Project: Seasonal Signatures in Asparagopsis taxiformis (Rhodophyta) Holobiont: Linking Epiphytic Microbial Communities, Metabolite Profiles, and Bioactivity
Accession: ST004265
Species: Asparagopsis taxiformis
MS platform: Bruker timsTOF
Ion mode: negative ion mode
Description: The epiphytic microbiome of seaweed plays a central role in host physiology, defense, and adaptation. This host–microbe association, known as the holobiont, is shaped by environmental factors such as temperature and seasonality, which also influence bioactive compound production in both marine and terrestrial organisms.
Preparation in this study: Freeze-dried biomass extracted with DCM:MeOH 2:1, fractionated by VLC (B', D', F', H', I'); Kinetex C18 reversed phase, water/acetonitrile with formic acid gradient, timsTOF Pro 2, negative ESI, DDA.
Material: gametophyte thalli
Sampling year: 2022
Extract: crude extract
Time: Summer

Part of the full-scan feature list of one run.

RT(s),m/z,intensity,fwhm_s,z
383,244.8751,1.7e3,51,-
384,666.5091,4.5e3,6,-
384,259.1918,4.0e3,34,-
384,312.9146,3.6e3,128,-
384,246.8989,1.2e3,6,-
385,664.5103,3.9e3,6,-
385,622.5592,3.6e3,6,-
385,620.5611,3.5e3,5,-
385,668.5071,3.1e3,5,-
385,624.5569,2.0e3,5,-
386,686.6850,2.9e3,6,-
387,103.0038,3.1e3,7,-
387,140.9783,2.9e3,114,-
387,688.6829,1.6e3,4,-
387,166.9576,1.6e3,42,-
387,114.9343,1.6e3,14,-
389,204.9136,2.3e3,96,-
389,288.7793,1.2e3,11,-
390,604.6063,3.3e3,11,-
390,138.8753,2.3e3,157,-
391,610.5989,3.5e3,10,-
391,768.4800,3.4e3,4,-
391,760.4888,1.8e3,5,-
392,416.8479,4.0e3,9,-
392,230.8114,3.0e3,98,-
392,550.6271,2.7e3,8,-
392,118.9114,1.6e3,6,-
392,120.9093,1.6e3,4,-
392,264.9355,1.4e3,4,-
393,388.8545,4.0e3,7,-
393,178.8444,3.6e3,9,-
393,590.5816,2.2e3,7,-
393,552.6248,2.2e3,8,-
394,636.5287,3.2e3,7,-
394,644.5201,2.9e3,8,-
395,386.6888,4.6e3,7,-
395,448.7075,3.3e3,6,-
397,432.6936,3.2e3,5,-
397,444.7117,3.1e3,7,-
397,420.6591,2.4e3,37,-
398,465.0920,3.7e3,12,-
398,467.0901,3.5e3,12,-
398,431.1710,2.9e3,7,-
398,513.0782,2.8e3,13,-
400,634.5055,3.8e3,9,-
400,115.0399,3.2e3,7,-
400,328.9220,1.6e3,12,-
402,216.8331,3.6e3,11,-
402,360.7542,3.4e3,7,-
402,632.5067,3.1e3,9,-
402,350.2341,2.3e3,8,-
402,218.8315,2.1e3,19,-
402,214.8351,1.7e3,15,-
405,263.1328,1.9e3,4,-
405,244.8750,1.3e3,17,-
406,727.7118,2.8e3,5,-
406,226.8307,2.0e3,30,-
407,510.6864,4.6e3,7,-
407,514.6823,4.1e3,6,-
408,560.6711,1.8e3,5,-
408,310.8782,1.4e3,17,-
409,211.1341,2.0e3,4,-
409,440.8609,1.6e3,14,-
410,395.2441,4.2e3,6,-
410,269.1335,3.8e3,6,-
410,429.2973,2.4e3,4,-
410,558.6729,1.7e3,5,-
410,184.8638,1.4e3,15,-
411,349.1028,2.7e3,8,-
412,590.3102,2.1e3,10,-
412,194.9062,1.7e3,11,-
412,332.7280,1.5e3,8,-
412,334.7262,1.5e3,8,-
413,594.9641,4.6e3,6,-
413,138.8755,1.4e3,16,-
414,286.8387,3.0e3,6,-
414,594.6557,2.2e3,6,-
414,598.6511,2.2e3,7,-
414,258.8436,2.0e3,8,-
415,136.8776,1.4e3,10,-
417,224.8784,3.0e3,6,-
417,365.2335,2.8e3,9,-
417,351.1615,2.0e3,6,-
418,351.2220,4.2e3,8,-
419,424.7367,2.7e3,5,-
419,422.7390,2.1e3,7,-
420,250.8265,2.1e3,6,-
422,460.7343,2.9e3,9,-
422,705.2125,2.8e3,9,-
422,659.2712,2.6e3,7,-
422,613.2433,1.8e3,6,-
422,515.7832,1.8e3,9,-
423,462.7318,3.2e3,9,-
423,637.2878,2.5e3,8,-
425,274.1818,2.7e3,9,-
425,505.2555,2.5e3,8,-
426,353.2008,4.1e3,5,-
426,622.6701,2.6e3,8,-
426,178.8442,2.0e3,5,-
428,616.6772,3.0e3,7,-
428,617.2779,2.6e3,5,-
430,471.1418,1.5e3,5,-
430,385.2601,1.4e3,8,-
430,218.8314,1.2e3,8,-
431,328.8813,3.7e3,31,-
431,288.2266,1.8e3,34,-
432,520.7373,2.8e3,38,-
432,605.3546,2.5e3,6,-
432,235.1342,2.0e3,5,-
432,326.8835,1.9e3,32,-
432,436.8163,1.4e3,19,-
433,194.9062,1.8e3,29,-
433,246.8983,1.3e3,17,-
435,512.3354,3.0e3,6,-
435,438.8136,2.8e3,39,-
435,443.2090,1.8e3,5,-
435,240.7924,1.6e3,12,-
435,422.9053,1.3e3,5,-
435,471.7572,1.2e3,14,-
436,295.2279,2.3e3,10,-
436,522.7351,2.3e3,33,-
436,330.8788,1.7e3,22,-
436,576.7223,1.7e3,26,-
436,569.3174,1.6e3,4,-
436,228.8134,1.4e3,16,-
437,572.7277,1.7e3,18,-
438,319.2309,2.5e3,15,-
438,204.9135,1.9e3,36,-
439,653.3218,4.6e3,5,-
439,574.7250,2.1e3,32,-
439,291.1647,1.8e3,9,-
440,128.9331,3.9e3,37,-
440,299.2601,1.4e3,11,-
441,413.3388,3.0e3,5,-
441,518.7402,2.4e3,36,-
441,383.2441,2.2e3,11,-
442,316.8765,1.5e3,28,-
443,699.3812,3.0e3,6,-
443,283.2286,2.3e3,6,-
445,225.1863,4.5e3,7,-
445,599.3198,3.0e3,5,-
445,529.7984,1.8e3,13,-
445,372.8173,1.4e3,38,-
446,440.8107,2.4e3,35,-
446,379.1928,2.0e3,5,-
446,218.8313,1.3e3,8,-
447,463.2918,1.6e3,9,-
447,622.2011,1.6e3,4,-
448,653.3020,3.5e3,6,-
448,370.8193,1.6e3,46,-
449,599.0393,2.9e3,5,-
450,457.7410,4.2e3,22,-
452,337.2057,4.0e3,6,-
452,583.3155,3.2e3,8,-
452,501.3908,2.8e3,7,-
452,517.3865,2.6e3,6,-
452,396.3117,2.6e3,7,-
452,418.2937,2.2e3,7,-
452,455.3854,1.9e3,6,-
452,333.2474,1.2e3,5,-
453,550.3158,2.6e3,10,-
453,278.8299,1.9e3,9,-
454,280.8281,3.9e3,10,-
454,419.1515,1.3e3,14,-
455,282.8260,1.8e3,8,-
455,822.0084,1.5e3,7,-
455,230.8113,1.4e3,5,-
456,452.2783,4.6e3,12,-
456,369.3010,1.7e3,5,-
459,478.2939,4.5e3,11,-
459,462.7998,3.3e3,9,-
459,460.8018,3.0e3,9,-
459,381.2315,2.4e3,5,-
460,662.1517,4.5e3,10,1
460,621.2209,2.3e3,9,-
461,365.8943,3.9e3,5,-
461,369.8893,2.8e3,5,-
462,556.3258,2.8e3,7,-
462,409.2359,2.6e3,9,-
462,251.2020,2.2e3,10,-
462,540.3297,1.9e3,11,-
462,480.3098,1.8e3,4,-
462,371.3161,1.3e3,4,-
464,543.8135,2.2e3,12,-
464,425.2574,2.0e3,4,-
464,820.0734,1.4e3,7,-
465,768.8721,3.9e3,10,-
465,770.8686,2.7e3,10,-
465,466.2939,2.3e3,11,-
465,513.3348,1.8e3,7,-
467,753.3288,1.6e3,5,-
468,644.9910,1.6e3,10,-
469,263.1661,3.7e3,7,-
469,471.7567,2.4e3,22,-
469,736.9259,1.8e3,9,-
470,299.2597,2.8e3,8,-
470,184.8637,1.9e3,60,-
471,580.3625,3.2e3,9,-
472,646.9890,1.2e3,6,-
474,481.3089,4.5e3,11,-
